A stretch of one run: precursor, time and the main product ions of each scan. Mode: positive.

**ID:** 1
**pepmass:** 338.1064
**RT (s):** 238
Peak m/z, Relative
122.0980, 261
126.0915, 367
134.0966, 442
135.0971, 262
136.0757, 328
137.0592, 423
145.0992, 419
150.0911, 256
152.1060, 784
179.1169, 299
180.1016, 562
182.1184, 253
194.1165, 1000
195.1189, 259
207.1106, 279
208.1183, 442
209.1272, 259
212.1278, 517
215.0232, 419
243.1439, 310
302.1580, 419
305.0594, 265
319.2361, 442
320.2200, 454
321.2193, 292
335.1807, 258
336.1857, 744
338.1061, 637
$$$$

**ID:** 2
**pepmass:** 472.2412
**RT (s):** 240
Peak m/z, Relative
124.0757, 48
168.0648, 74
180.1015, 1000
181.1051, 135
303.1694, 193
304.1722, 41
347.1583, 203
348.1618, 45
469.3090, 29
$$$$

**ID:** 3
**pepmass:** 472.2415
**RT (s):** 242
Peak m/z, Relative
124.0756, 54
168.0654, 86
180.1015, 1000
181.1043, 118
303.1693, 177
304.1721, 34
347.1583, 209
348.1618, 42
$$$$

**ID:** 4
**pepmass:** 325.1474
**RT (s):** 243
Peak m/z, Relative
83.0853, 58
93.0730, 54
95.0861, 100
98.0610, 100
105.0703, 68
110.0592, 109
121.0622, 61
124.0754, 198
125.0832, 180
126.0917, 156
134.0952, 70
144.0799, 68
149.0972, 55
151.1133, 52
191.1563, 80
218.0472, 56
237.1555, 59
242.0686, 68
279.2118, 67
289.2254, 185
305.1695, 81
305.2219, 128
306.2067, 156
307.1906, 97
307.2352, 501
308.2386, 95
323.1815, 1000
323.2349, 179
$$$$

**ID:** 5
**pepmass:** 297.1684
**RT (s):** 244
Peak m/z, Relative
83.0856, 161
96.0814, 88
110.0604, 189
124.0759, 342
125.0821, 144
126.0914, 201
136.0752, 222
149.0587, 63
164.0704, 200
166.0850, 58
170.0802, 57
180.1014, 186
197.1071, 62
211.1221, 461
212.1270, 216
213.1366, 66
225.1364, 245
226.0359, 82
226.1438, 95
244.0477, 61
269.1274, 132
270.1324, 172
271.1417, 169
272.1463, 62
283.1413, 164
284.1490, 71
285.1584, 1000
286.1602, 214
$$$$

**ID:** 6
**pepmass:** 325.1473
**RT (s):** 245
Peak m/z, Relative
83.0872, 111
117.0694, 49
119.0859, 57
123.0448, 67
124.0752, 96
125.0852, 136
126.0903, 149
144.0796, 641
145.0823, 62
149.0971, 69
157.0753, 62
163.1129, 49
165.0892, 47
191.1532, 76
200.0651, 52
224.0560, 48
242.0676, 60
254.0683, 57
272.0766, 45
279.2116, 80
288.1933, 56
289.2223, 67
305.1689, 74
305.2221, 75
306.2066, 122
307.2365, 279
323.1813, 1000
323.2307, 96
$$$$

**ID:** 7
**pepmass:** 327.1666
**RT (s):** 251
Peak m/z, Relative
93.0695, 52
95.0491, 42
107.0481, 41
107.0856, 62
109.0996, 38
119.0867, 63
121.1017, 53
133.0652, 109
136.0399, 117
146.0595, 44
147.0657, 120
149.0945, 64
155.1058, 46
163.0743, 60
177.0907, 49
180.1026, 95
202.0831, 840
203.0900, 150
204.0993, 67
229.0708, 44
247.0858, 69
257.1027, 51
265.0977, 42
299.0524, 96
307.2376, 69
325.1924, 139
325.2473, 47
327.1659, 1000
$$$$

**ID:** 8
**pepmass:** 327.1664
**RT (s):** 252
Peak m/z, Relative
93.0697, 102
95.0855, 137
107.0849, 130
109.0997, 91
119.0863, 103
123.0805, 116
124.0750, 112
133.0652, 286
135.0797, 118
136.0385, 293
138.0566, 111
138.0924, 100
147.0662, 116
149.0948, 100
159.1172, 90
202.0828, 813
203.0921, 272
209.1161, 196
229.0742, 93
247.0824, 205
279.2086, 170
299.0549, 161
306.2038, 135
307.2052, 313
307.2363, 125
324.2148, 142
325.2171, 341
327.1665, 1000
$$$$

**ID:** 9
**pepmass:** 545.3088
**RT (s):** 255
Peak m/z, Relative
180.1011, 46
233.0777, 21
271.1424, 225
272.1457, 60
296.1485, 21
297.1576, 352
298.1644, 199
299.1679, 42
335.1813, 59
337.1021, 89
404.1942, 23
405.2018, 24
406.2089, 134
407.2133, 31
418.2091, 29
419.2163, 154
420.2248, 263
421.2333, 1000
422.2374, 358
423.2400, 55
543.2948, 45
545.3088, 301
$$$$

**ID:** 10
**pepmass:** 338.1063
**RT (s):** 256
Peak m/z, Relative
93.0730, 69
107.0843, 41
109.1003, 40
120.0805, 49
129.0535, 48
130.0638, 40
136.0756, 57
137.0581, 57
138.0909, 638
139.0407, 55
139.0917, 41
164.0699, 476
165.0725, 56
180.1026, 95
195.1392, 113
204.0445, 96
208.0961, 115
276.1206, 42
278.1756, 45
289.0924, 56
290.2116, 100
292.2240, 41
320.2217, 64
321.2562, 49
335.1807, 381
336.1843, 1000
336.2515, 197
338.1059, 87
$$$$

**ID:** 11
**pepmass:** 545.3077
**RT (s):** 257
Peak m/z, Relative
180.1007, 38
233.0765, 26
267.1554, 67
271.1421, 249
272.1480, 110
278.1743, 20
297.1580, 469
298.1648, 386
299.1692, 82
300.1605, 21
335.1808, 47
337.1024, 90
404.1933, 64
405.2025, 44
406.2097, 133
407.2136, 30
418.2096, 96
419.1241, 25
419.2179, 452
420.2234, 392
421.2333, 1000
422.2386, 396
423.2434, 84
543.2945, 103
545.3085, 316
$$$$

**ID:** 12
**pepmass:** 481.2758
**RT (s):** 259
Peak m/z, Relative
99.0441, 987
119.0852, 364
121.1006, 312
133.1007, 520
139.0753, 353
145.1014, 337
159.1165, 368
171.1152, 321
173.1319, 365
180.1014, 437
269.1516, 311
271.1658, 397
367.1905, 351
367.2237, 505
381.2391, 318
385.2353, 513
391.2239, 312
403.2448, 388
409.2339, 576
421.2562, 389
427.2462, 750
435.2674, 431
463.2675, 1000
464.2714, 328
466.2917, 357
479.2559, 817
479.2989, 514
481.2733, 828
$$$$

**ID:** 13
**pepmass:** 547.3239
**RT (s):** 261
Peak m/z, Relative
126.0908, 35
180.1010, 56
225.1381, 38
271.1424, 99
272.1500, 347
273.1532, 54
283.1418, 22
297.1579, 316
298.1656, 1000
299.1694, 218
300.1718, 26
329.1819, 65
335.1813, 41
337.1029, 70
404.1947, 21
420.2249, 256
421.2289, 97
422.2412, 528
423.2454, 235
424.2501, 51
545.3092, 293
547.3242, 486
$$$$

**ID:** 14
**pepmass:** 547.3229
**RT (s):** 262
Peak m/z, Relative
126.0914, 63
180.1010, 86
225.1368, 43
233.0776, 38
253.1309, 43
271.1418, 86
272.1494, 361
273.1530, 67
297.1577, 292
298.1655, 1000
299.1702, 235
300.1754, 30
303.1674, 31
329.1803, 45
335.1815, 34
337.1025, 204
338.1066, 54
404.1952, 42
405.2019, 25
419.2195, 25
420.2254, 607
421.2285, 171
422.2402, 200
423.2472, 141
424.2506, 40
544.3613, 23
545.3084, 742
547.3280, 199
$$$$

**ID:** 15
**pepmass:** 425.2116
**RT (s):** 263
Peak m/z, Relative
123.0470, 30
125.0962, 30
134.0954, 28
136.0743, 46
165.0909, 34
180.1017, 130
202.0816, 29
209.0776, 88
227.1274, 46
245.1373, 30
283.1424, 54
291.1157, 31
300.1825, 59
301.1535, 88
301.1882, 126
303.1317, 42
379.2614, 28
405.2709, 43
407.2920, 29
410.3006, 30
422.2192, 48
422.2641, 48
422.3364, 69
423.1985, 142
423.2328, 234
423.2696, 118
423.3384, 28
425.2118, 1000
$$$$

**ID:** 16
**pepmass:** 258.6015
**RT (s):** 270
Peak m/z, Relative
77.0390, 38
95.0493, 35
105.0337, 1000
106.0371, 96
112.9908, 28
131.0003, 22
133.0163, 32
151.0270, 27
160.9902, 166
163.0749, 340
164.0780, 43
179.0005, 281
180.0029, 22
191.0579, 35
193.0168, 26
197.0110, 462
198.0142, 47
209.0683, 26
211.0264, 42
215.0213, 571
216.0232, 53
229.0364, 29
233.0309, 37
242.0679, 21
$$$$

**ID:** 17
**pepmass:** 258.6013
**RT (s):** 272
Peak m/z, Relative
77.0394, 37
95.0495, 45
105.0336, 1000
106.0369, 106
107.0472, 20
112.9916, 20
133.0162, 23
151.0274, 29
160.9909, 130
163.0746, 313
164.0790, 33
179.0006, 300
180.0055, 24
191.0583, 26
193.0151, 24
197.0111, 465
198.0150, 41
209.0684, 26
211.0263, 43
215.0213, 597
216.0245, 53
229.0372, 35
233.0321, 26
$$$$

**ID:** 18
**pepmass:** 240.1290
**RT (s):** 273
Peak m/z, Relative
77.0394, 37
95.0493, 55
105.0336, 1000
106.0368, 106
163.0745, 222
164.0779, 32
$$$$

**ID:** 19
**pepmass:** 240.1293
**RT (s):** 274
Peak m/z, Relative
77.0392, 38
95.0490, 57
105.0337, 1000
106.0369, 111
163.0745, 222
164.0778, 29
$$$$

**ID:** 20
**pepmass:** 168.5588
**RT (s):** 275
Peak m/z, Relative
77.0390, 178
84.9593, 145
95.0488, 255
96.9988, 45
105.0347, 1000
110.9765, 35
112.9905, 238
115.0057, 85
117.0370, 33
131.0016, 205
133.0181, 113
149.0107, 145
151.0269, 82
160.9926, 28
167.0196, 40
$$$$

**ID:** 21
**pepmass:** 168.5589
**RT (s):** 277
Peak m/z, Relative
56.9644, 51
77.0399, 232
84.9598, 155
95.0490, 263
96.9963, 94
102.9690, 42
105.0346, 1000
106.0446, 61
110.9774, 44
112.9912, 359
115.0067, 147
131.0004, 228
133.0178, 99
146.9971, 44
147.0299, 55
149.0102, 211
151.0284, 90
167.0207, 72
$$$$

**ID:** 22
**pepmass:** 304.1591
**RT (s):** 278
Peak m/z, Relative
105.0330, 379
112.9904, 75
160.9902, 238
173.0477, 71
179.0004, 413
180.0996, 138
189.0423, 71
191.0578, 192
197.0112, 771
207.0537, 70
209.0682, 130
213.0780, 140
215.0212, 1000
216.0237, 85
217.0711, 82
229.0730, 150
231.0882, 310
233.0307, 81
243.0884, 84
247.0823, 223
251.0941, 196
253.1096, 81
269.1043, 669
270.1062, 78
271.1193, 137
287.1139, 718
288.1171, 97
295.0830, 139
$$$$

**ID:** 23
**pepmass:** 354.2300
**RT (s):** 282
Peak m/z, Relative
81.0692, 140
95.0862, 132
105.0697, 204
107.0848, 136
119.0862, 128
121.0989, 155
133.1002, 203
135.1170, 124
148.0752, 115
151.1178, 133
159.1134, 121
170.1137, 115
180.1009, 298
215.0322, 364
215.0562, 161
247.0891, 177
283.1235, 123
289.2246, 412
307.2357, 605
308.2405, 247
334.2362, 154
335.2664, 178
336.2698, 136
351.1844, 122
351.2101, 185
352.2152, 539
352.2696, 190
354.2303, 1000
$$$$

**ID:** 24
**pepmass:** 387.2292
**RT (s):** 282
Peak m/z, Relative
83.0865, 630
93.0674, 875
95.0851, 982
97.1010, 752
107.0849, 794
109.0642, 582
109.1028, 654
119.0858, 915
121.1009, 939
123.0824, 582
125.0964, 600
126.0910, 567
133.0997, 576
145.1003, 555
147.1159, 621
168.1033, 718
180.1011, 988
244.1328, 536
245.0665, 773
247.0836, 918
263.0837, 612
301.0930, 536
350.3031, 1000
369.1895, 733
385.2165, 745
385.2501, 966
385.3395, 609
387.2304, 875
$$$$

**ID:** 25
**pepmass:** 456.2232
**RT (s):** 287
Peak m/z, Relative
95.0863, 37
97.1017, 54
107.0851, 39
125.0949, 173
147.1150, 38
171.1009, 128
180.1019, 71
189.1115, 146
211.0926, 723
212.0954, 73
227.1275, 36
245.0683, 66
245.1365, 392
246.1399, 54
249.0885, 61
263.0779, 49
267.1183, 791
268.1211, 111
285.1203, 55
301.0939, 78
329.2166, 45
365.2822, 48
383.1606, 144
453.2477, 63
453.2733, 66
454.2888, 40
454.3216, 38
456.2246, 1000
$$$$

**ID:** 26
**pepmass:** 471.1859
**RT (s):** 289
Peak m/z, Relative
125.0938, 56
145.1015, 48
159.1185, 46
168.0987, 45
180.1011, 141
227.0574, 230
227.1257, 74
233.0778, 60
241.0740, 46
245.0677, 660
245.1358, 67
246.0712, 78
259.0867, 78
261.1076, 268
262.1114, 46
263.0776, 741
264.0838, 94
273.0966, 54
283.0835, 134
291.1093, 90
301.0931, 690
302.0957, 114
319.1035, 315
345.1754, 42
468.3279, 45
469.2314, 66
469.2710, 64
471.1851, 1000
$$$$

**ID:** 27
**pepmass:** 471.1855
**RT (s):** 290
Peak m/z, Relative
125.0951, 45
159.1141, 44
180.0993, 127
209.0485, 55
227.0579, 235
227.1268, 81
233.0760, 68
245.0672, 719
245.1362, 70
246.0721, 74
253.1938, 49
259.0831, 64
261.1069, 266
262.1118, 53
263.0779, 814
264.0814, 83
283.0830, 136
301.0932, 743
302.0967, 79
319.1033, 321
320.1083, 62
343.2368, 85
397.3084, 45
453.1754, 49
468.3210, 43
469.2645, 92
469.3264, 69
471.1858, 1000
$$$$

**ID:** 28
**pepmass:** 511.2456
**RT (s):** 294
Peak m/z, Relative
107.0848, 35
125.0949, 50
126.0915, 37
131.0842, 33
133.0998, 42
147.1156, 51
149.0976, 34
161.0948, 35
162.1117, 225
165.0907, 35
180.1010, 183
220.1142, 34
221.1272, 74
245.1369, 41
261.1058, 66
267.1182, 232
323.1440, 122
324.1464, 42
395.2251, 56
413.2319, 178
414.2355, 43
431.2410, 79
449.2491, 47
508.2924, 107
508.3259, 86
509.2675, 177
509.3032, 254
511.2458, 1000
$$$$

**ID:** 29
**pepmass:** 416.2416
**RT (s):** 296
Peak m/z, Relative
121.1011, 54
133.0999, 46
158.0987, 114
166.0854, 51
170.0978, 52
184.1135, 395
185.1176, 75
196.1171, 50
216.1031, 125
224.1078, 255
228.1926, 89
230.1194, 1000
231.1200, 147
233.0766, 47
242.1189, 738
243.1217, 114
244.1333, 64
247.0832, 70
260.0917, 59
270.1147, 108
285.0970, 46
288.1226, 615
289.1268, 106
294.1307, 45
295.1420, 138
297.1427, 91
387.2025, 75
416.2422, 53
$$$$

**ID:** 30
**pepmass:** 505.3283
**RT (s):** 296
Peak m/z, Relative
109.1010, 13
111.0803, 7
125.0955, 13
133.0994, 9
135.1161, 8
145.0999, 7
166.0853, 10
180.0996, 17
191.1055, 8
209.1165, 9
227.1260, 21
233.0801, 10
245.1341, 10
261.1066, 23
265.1384, 10
267.1551, 21
295.1505, 13
297.1312, 7
301.1564, 7
485.2843, 11
485.3351, 9
486.3283, 11
488.3280, 7
489.2727, 7
502.2805, 13
502.3270, 13
503.2931, 104
505.3291, 1000
$$$$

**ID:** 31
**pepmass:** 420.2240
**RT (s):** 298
Peak m/z, Relative
130.0644, 192
166.0850, 270
167.0885, 30
180.1008, 81
280.1173, 25
295.1413, 1000
296.1448, 212
297.1480, 34
417.3513, 57
$$$$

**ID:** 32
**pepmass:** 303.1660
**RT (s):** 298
Peak m/z, Relative
79.0548, 31
81.0707, 32
86.0976, 68
95.0851, 39
96.0792, 64
105.0332, 36
105.0695, 55
112.0745, 86
119.0844, 35
120.0802, 82
121.0875, 62
123.0435, 163
124.0750, 221
136.1114, 37
138.0898, 72
149.0597, 33
149.0961, 41
162.0890, 73
175.0373, 518
176.0409, 60
180.1008, 1000
181.1018, 77
196.1715, 42
215.0194, 33
217.0459, 85
229.0743, 32
286.2130, 31
301.1714, 34
$$$$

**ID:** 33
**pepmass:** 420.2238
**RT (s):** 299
Peak m/z, Relative
130.0642, 175
166.0851, 264
167.0882, 27
180.1005, 87
280.1175, 22
295.1413, 1000
296.1449, 203
297.1478, 24
417.3515, 49
$$$$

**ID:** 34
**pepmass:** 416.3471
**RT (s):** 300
Peak m/z, Relative
130.0646, 162
147.1160, 25
159.1158, 23
161.1315, 128
166.0850, 227
180.1003, 83
184.1143, 74
230.1192, 177
231.1212, 28
255.2083, 95
256.2110, 26
273.2185, 140
274.2227, 30
295.1410, 1000
296.1440, 42
398.3372, 121
399.3416, 47
416.3480, 807
$$$$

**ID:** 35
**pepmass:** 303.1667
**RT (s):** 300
Peak m/z, Relative
81.0690, 26
86.0966, 85
95.0858, 36
96.0798, 49
105.0667, 32
107.0490, 31
112.0744, 43
120.0777, 52
121.0937, 50
123.0432, 144
124.0749, 271
133.1013, 30
134.0948, 50
138.0903, 125
141.0689, 26
142.0711, 27
147.1148, 37
149.0950, 747
150.0964, 41
161.1314, 27
169.0610, 34
170.0652, 29
175.1121, 38
180.1008, 1000
181.1015, 97
231.0860, 26
286.2097, 27
301.1758, 48
$$$$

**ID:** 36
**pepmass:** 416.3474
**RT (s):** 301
Peak m/z, Relative
130.0642, 192
147.1153, 25
159.1153, 29
161.1315, 119
166.0849, 242
180.1001, 76
184.1141, 42
230.1187, 99
255.2089, 83
256.2103, 24
258.1499, 26
273.2184, 114
274.2220, 29
277.1317, 28
280.1179, 31
295.1411, 1000
296.1439, 52
398.3379, 88
399.3399, 35
416.3474, 585
$$$$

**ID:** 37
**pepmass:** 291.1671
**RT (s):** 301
Peak m/z, Relative
81.0698, 85
91.0536, 66
95.0854, 103
106.0647, 51
107.0493, 49
108.0807, 43
109.1017, 80
119.0850, 69
121.1002, 53
123.1170, 69
133.1002, 96
137.0589, 774
145.1021, 77
147.0791, 44
149.0953, 73
151.1117, 59
159.1144, 42
161.0937, 59
166.0853, 1000
167.0867, 79
168.0988, 49
197.0100, 57
221.1047, 78
235.1217, 113
243.1505, 47
245.1035, 63
247.0864, 60
280.1157, 72
$$$$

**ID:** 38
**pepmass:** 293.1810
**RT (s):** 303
Peak m/z, Relative
81.0688, 77
83.0843, 82
93.0698, 66
105.0699, 75
107.0476, 79
107.0850, 68
108.0805, 789
109.0844, 77
109.1003, 43
122.0957, 59
126.0890, 89
130.0653, 51
133.0998, 92
137.0582, 81
149.0954, 63
150.0901, 214
159.1167, 44
166.0842, 208
168.1006, 1000
169.1027, 102
215.0206, 88
221.1077, 54
222.1150, 43
233.1621, 50
235.1222, 76
245.1073, 69
277.1339, 55
280.1181, 68
$$$$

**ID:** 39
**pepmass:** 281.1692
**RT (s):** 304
Peak m/z, Relative
79.0536, 80
91.0544, 98
93.0692, 138
95.0858, 140
105.0341, 63
105.0679, 87
107.0839, 95
109.1004, 94
119.0855, 69
121.1010, 65
133.0967, 65
135.1167, 116
140.1065, 62
145.1008, 67
147.1152, 93
154.1220, 109
159.1158, 59
180.1031, 55
210.1827, 1000
211.1855, 146
212.1306, 94
220.2031, 83
221.1353, 155
230.1414, 105
231.0872, 62
248.1505, 74
262.2166, 58
281.1679, 122
$$$$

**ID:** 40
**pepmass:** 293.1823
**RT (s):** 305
Peak m/z, Relative
79.0541, 45
81.0688, 40
93.0690, 74
95.0855, 44
105.0692, 82
106.0660, 50
107.0477, 39
108.0801, 840
109.0856, 69
119.0860, 74
122.0943, 54
126.0909, 90
133.1010, 53
135.1154, 51
137.0577, 73
147.1161, 44
150.0903, 259
151.1086, 59
166.0860, 95
168.1004, 1000
169.1060, 58
179.0001, 42
197.0094, 101
215.0198, 131
233.1634, 77
248.2015, 42
276.1895, 47
277.2585, 45
$$$$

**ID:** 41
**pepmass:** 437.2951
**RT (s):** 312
Peak m/z, Relative
141.0648, 64
144.0788, 60
204.1729, 85
245.0755, 25
267.2034, 95
276.1930, 72
339.2234, 54
417.2555, 23
418.3264, 78
419.3278, 26
434.2549, 32
434.3187, 25
435.2667, 1000
$$$$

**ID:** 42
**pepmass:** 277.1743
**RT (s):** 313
Peak m/z, Relative
81.0695, 53
93.0698, 109
95.0849, 116
105.0325, 53
105.0713, 97
107.0858, 90
109.1013, 83
119.0835, 71
121.0614, 54
131.0012, 71
133.1006, 98
135.0780, 54
135.1165, 90
145.1003, 108
147.1148, 56
149.0931, 67
149.1324, 55
161.1330, 76
180.0998, 63
215.0567, 50
225.0326, 58
233.0666, 57
234.9500, 153
235.9490, 57
245.0655, 69
252.9589, 109
275.2719, 120
277.1743, 1000
$$$$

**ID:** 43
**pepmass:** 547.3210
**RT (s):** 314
Peak m/z, Relative
124.0748, 74
134.0957, 101
162.1105, 25
180.1004, 1000
181.1039, 121
233.0765, 21
243.1476, 31
255.1464, 127
256.1480, 24
257.1617, 206
258.1627, 31
261.1089, 22
271.1427, 30
272.1474, 25
297.1559, 120
298.1625, 65
299.1698, 31
303.1670, 215
304.1685, 38
305.1781, 24
335.1792, 42
337.1006, 98
338.1071, 22
420.2249, 58
422.2389, 100
423.2375, 35
544.3256, 52
545.3362, 248
$$$$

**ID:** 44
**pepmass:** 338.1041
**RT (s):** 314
Peak m/z, Relative
121.0976, 70
124.0744, 116
147.1174, 73
161.1316, 80
168.1378, 76
180.1007, 1000
181.1062, 129
206.0448, 74
209.0751, 106
215.0197, 102
222.0411, 157
224.0576, 130
240.0511, 298
242.0659, 115
245.0683, 143
258.0645, 116
291.1934, 69
294.2047, 91
319.2706, 511
320.2744, 152
329.1139, 102
335.1796, 171
335.2209, 112
335.2722, 77
336.1851, 409
336.2213, 294
336.2866, 144
338.1070, 153
$$$$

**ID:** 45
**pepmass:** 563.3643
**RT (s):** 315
Peak m/z, Relative
133.1007, 6
165.0878, 6
166.0871, 11
168.1005, 6
180.1000, 33
181.1034, 5
213.1104, 7
227.1258, 15
233.0748, 6
245.1329, 6
257.1258, 8
261.1057, 16
261.1427, 5
303.1666, 8
323.1802, 20
325.1555, 5
337.1008, 8
351.1847, 7
353.0941, 18
447.2658, 6
463.2668, 6
505.3001, 6
543.3171, 13
545.3358, 7
547.3516, 8
560.3192, 29
561.3320, 197
563.3661, 1000
$$$$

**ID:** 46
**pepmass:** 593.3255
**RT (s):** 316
Peak m/z, Relative
124.0749, 55
180.1002, 1000
181.1035, 112
303.1671, 480
304.1703, 93
305.1795, 25
343.1617, 81
344.1677, 60
345.1746, 27
468.2433, 69
470.2587, 43
$$$$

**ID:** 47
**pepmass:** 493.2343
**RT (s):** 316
Peak m/z, Relative
105.0693, 10
107.0862, 11
121.1008, 10
125.0937, 10
131.0836, 12
133.1007, 9
135.0803, 9
135.1157, 12
145.1005, 9
147.1155, 13
149.0949, 13
159.1161, 13
165.0901, 7
180.0998, 46
191.1044, 11
227.1239, 8
233.0747, 9
249.1060, 39
285.1807, 7
305.1337, 26
306.1371, 7
367.1527, 7
371.2607, 9
475.2927, 7
490.2787, 20
490.3450, 24
491.2923, 187
493.2350, 1000
$$$$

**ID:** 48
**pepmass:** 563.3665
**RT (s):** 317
Peak m/z, Relative
125.0943, 9
143.1057, 6
166.0828, 7
180.1001, 52
181.1067, 6
189.1124, 6
227.1251, 19
261.1052, 18
267.1577, 7
277.1729, 5
291.1693, 7
295.1159, 5
297.1606, 6
303.1660, 11
323.1780, 18
337.1020, 9
338.1036, 6
351.1724, 5
353.1877, 6
365.1383, 9
505.3046, 7
543.2965, 7
543.3271, 10
544.3310, 6
545.3420, 8
560.3191, 25
561.3309, 206
563.3665, 1000
$$$$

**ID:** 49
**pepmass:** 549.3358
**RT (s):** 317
Peak m/z, Relative
126.0907, 21
132.0784, 31
134.0952, 142
180.1002, 1000
181.1031, 120
255.1465, 105
256.1503, 24
257.1618, 289
258.1642, 61
299.1709, 28
305.1809, 35
337.1003, 50
424.2554, 34
546.3430, 39
547.3534, 158
$$$$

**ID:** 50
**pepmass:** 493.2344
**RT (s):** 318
Peak m/z, Relative
107.0852, 28
121.1008, 20
123.1162, 23
124.0742, 21
131.0835, 26
145.1006, 20
147.1158, 20
149.0956, 20
151.0758, 19
173.1311, 21
180.0993, 138
181.1039, 26
249.1067, 46
251.1227, 35
305.1342, 18
307.1466, 21
347.1208, 20
349.1386, 18
365.1348, 21
371.2610, 35
473.2804, 21
475.2609, 21
475.3074, 18
490.2813, 46
490.3204, 44
490.3457, 48
491.2929, 486
493.2348, 1000
$$$$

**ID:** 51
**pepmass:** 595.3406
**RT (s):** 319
Peak m/z, Relative
124.0748, 42
180.1002, 1000
181.1033, 120
303.1669, 392
304.1702, 77
305.1812, 39
343.1612, 23
345.1758, 28
468.2434, 21
470.2589, 61
$$$$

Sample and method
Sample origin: Homo sapiens
Acquired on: impact
Preparation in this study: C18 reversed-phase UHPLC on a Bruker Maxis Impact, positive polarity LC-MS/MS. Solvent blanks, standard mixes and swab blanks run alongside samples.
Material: Stool
Method: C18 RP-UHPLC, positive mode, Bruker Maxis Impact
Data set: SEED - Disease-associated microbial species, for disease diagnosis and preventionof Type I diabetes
